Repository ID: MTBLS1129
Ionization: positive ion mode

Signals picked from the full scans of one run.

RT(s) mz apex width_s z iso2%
301 504.237 4.3e3 3 1 -
301 236.133 1.6e4 3 - -
301 239.152 7.0e3 3 2 -
301 316.128 6.7e3 3 - -
301 115.053 4.7e3 3 - -
302 309.113 2.3e4 3 1 9
302 272.257 9.7e3 3 - -
302 163.040 7.7e3 2 - -
302 251.071 5.8e3 2 - -
302 331.094 1.8e4 2 1 -
302 254.249 6.6e3 3 - -
304 282.903 4.3e3 9 - -
305 272.936 9.0e3 4 - -
305 786.597 4.2e3 45 - -
305 465.341 4.4e3 3 - -
306 308.124 4.8e3 3 - -
306 274.182 4.4e3 2 - -
306 286.144 1.3e4 2 - -
306 244.264 7.9e3 3 - -
306 308.129 4.7e3 3 - -
306 535.205 2.1e4 2 1 106
306 318.107 1.4e4 3 1 42
308 294.240 5.9e3 2 - -
309 272.933 8.6e3 6 - -
309 214.252 2.8e4 3 - -
309 350.984 6.5e3 4 - -
309 126.990 5.3e3 56 - -
310 348.990 6.2e3 4 - -
310 350.989 6.4e3 4 - -
310 128.019 9.4e3 77 - -
310 272.936 8.7e3 3 - -
311 274.182 6.0e3 3 - -
312 256.299 7.3e3 2 - -
312 288.291 6.7e3 2 - -
312 282.903 4.5e3 3 - -
312 388.307 7.1e3 4 1 -
313 228.267 6.2e3 3 - -
314 225.911 4.4e3 55 - -
314 129.978 4.2e3 236 - -
315 231.908 8.2e3 24 - -
316 282.907 4.2e3 3 - -
316 238.216 6.5e3 3 - -
317 839.660 1.2e4 3 - -
317 272.936 8.6e3 6 - -
317 847.456 4.7e3 3 - -
317 237.002 4.6e3 3 - -
317 462.342 1.6e4 2 1 -
317 839.464 1.3e4 3 1 -
317 839.260 1.0e4 3 - -
317 847.051 8.4e3 3 - -
317 847.254 7.3e3 3 - -
317 484.323 5.4e3 2 - -
317 839.859 7.4e3 3 - -
317 846.852 6.3e3 3 - -
317 840.064 5.0e3 3 - -
317 839.053 4.2e3 3 - -
318 255.945 1.5e4 22 - -
319 298.274 2.4e4 2 1 -
319 320.255 1.4e4 2 - -
319 760.582 6.7e3 19 - -
320 324.234 2.3e4 2 1 6
321 134.117 6.1e3 264 - -
321 168.024 4.9e3 76 - -
322 272.933 8.7e3 4 - -
322 453.172 4.6e3 3 1 -
323 239.966 9.4e3 136 - -
323 218.151 5.8e3 58 - -
324 282.903 4.8e3 15 - -
324 358.292 6.6e3 3 - -
324 627.533 5.1e3 87 - -
325 437.193 2.6e4 3 1 5
325 453.166 7.6e3 3 1 -
325 415.210 8.2e3 3 1 -
325 272.936 8.7e3 6 - -
326 370.295 7.5e3 2 - -
326 215.092 5.8e3 188 - -
326 429.367 2.4e4 2 1 5
326 346.197 2.1e4 3 1 -
327 238.109 2.3e4 3 2 -
327 237.002 4.7e3 2 - -
327 476.221 3.0e4 3 1 8
327 159.076 8.0e3 3 - -
327 307.127 7.4e3 3 - -
327 482.323 6.2e3 3 1 -
327 521.219 5.3e3 2 1 -
327 325.140 7.9e3 2 1 -
328 255.945 1.5e4 56 - -
329 370.294 1.3e4 2 1 -
329 337.234 5.7e3 3 - -
330 293.208 7.2e3 4 1 -
330 468.309 7.4e3 2 1 -
330 457.228 5.6e3 3 - -
331 362.888 3.0e4 2 - -
331 88.953 2.3e4 2 - -
331 198.940 1.6e4 1 - -
331 188.919 1.6e4 1 - -
331 316.054 1.5e4 1 - -
331 318.875 1.0e4 1 - -
331 231.907 8.7e3 6 - -
331 319.194 6.4e3 3 - -
331 100.111 4.4e3 1 - -
331 167.013 1.8e4 146 - -
331 167.548 4.6e3 86 - -
331 539.208 1.5e4 2 1 -
332 258.278 8.4e3 2 - -
332 531.265 7.4e3 3 - -
333 272.200 1.7e4 3 1 -
333 236.999 5.5e3 7 - -
333 459.379 7.8e3 3 1 -
333 256.168 4.8e3 3 1 -
334 231.907 6.2e3 1 - -
334 61.008 8.0e3 181 - -
335 455.383 9.5e3 3 1 -
336 326.172 4.9e3 3 - -
336 282.903 4.3e3 5 - -
336 231.907 6.7e3 6 - -
336 264.268 4.3e3 3 1 -
337 382.316 1.6e4 3 - -
337 175.133 7.4e3 3 - -
337 104.106 1.6e4 3 - -
337 253.633 1.5e4 3 2 -
337 490.288 6.2e3 3 1 -
338 300.289 6.1e3 3 1 -
338 229.139 4.3e3 13 - -
338 357.279 2.6e4 3 1 -
338 396.309 1.1e4 2 1 -
339 357.275 2.4e4 3 1 -
339 236.640 5.0e3 3 - -
339 255.942 1.2e4 3 - -
340 452.277 5.6e3 3 - -
340 311.255 4.4e3 3 - -
340 350.253 5.6e3 6 1 -
340 518.325 5.3e3 3 1 -
341 266.638 1.2e4 3 2 -
341 516.306 5.0e3 3 1 -
341 229.269 9.2e3 3 - -
341 236.999 5.4e3 5 - -
341 316.322 4.9e3 3 1 -
341 542.326 4.9e3 2 1 -
343 384.242 1.3e4 2 1 -
343 306.297 9.7e3 2 1 -
343 283.592 9.0e3 2 - -
343 401.231 5.4e3 3 - -
343 211.206 4.8e3 2 - -
344 149.058 9.5e3 3 - -
345 354.283 5.0e3 44 - -
345 354.289 4.3e3 3 - -
346 416.337 2.3e4 3 1 4
346 393.261 5.2e3 3 1 -
346 245.615 6.2e3 2 - -
346 447.180 5.6e3 3 1 -
346 474.255 4.5e3 3 - -
346 374.323 4.2e3 2 1 -
347 242.282 1.9e4 3 1 -
347 242.285 1.9e4 3 1 -
347 284.295 1.4e4 3 - -
348 516.306 2.0e4 3 1 -
348 578.276 1.0e4 3 1 -
348 494.551 7.0e3 2 - -
348 308.615 6.4e3 3 - -
348 73.532 5.1e3 188 - -
348 275.644 4.6e3 3 - -
348 258.650 5.2e3 2 - -
349 258.278 1.0e4 3 1 -
349 482.321 4.5e3 3 - -
350 255.193 3.0e4 3 - -
350 304.299 1.9e4 3 1 -
350 603.533 4.4e3 90 - -
350 277.236 7.5e3 3 - -
350 322.293 5.9e3 2 - -
351 498.357 5.1e3 2 - -
351 332.261 4.3e3 3 - -
351 468.325 5.2e3 5 1 -
352 511.156 2.1e4 3 1 5
352 321.264 1.7e4 3 - -
352 490.307 7.4e3 5 1 -
352 256.299 5.6e3 3 - -
352 527.131 1.2e4 3 1 11
352 234.667 6.1e3 4 - -
352 284.292 2.6e4 2 1 -
352 659.247 1.1e4 4 1 8
352 643.282 7.0e3 4 1 -
352 324.288 4.2e3 2 - -
353 473.196 6.5e3 3 1 -
353 258.623 5.7e3 2 - -
353 337.273 1.8e4 3 1 -
353 330.127 7.9e3 5 2 -
353 526.293 7.7e3 3 1 -
353 415.351 1.3e4 3 1 -
354 361.273 2.5e4 4 1 3
354 497.195 7.5e3 3 1 -
354 270.622 5.4e3 3 - -
354 524.270 4.9e3 3 1 -
354 520.575 1.1e4 2 - -
354 321.622 9.1e3 3 1 -
354 271.660 7.4e3 3 2 -
354 319.195 6.8e3 3 - -
354 568.338 6.4e3 3 1 -
354 236.999 5.3e3 17 - -
354 479.186 4.6e3 3 - -
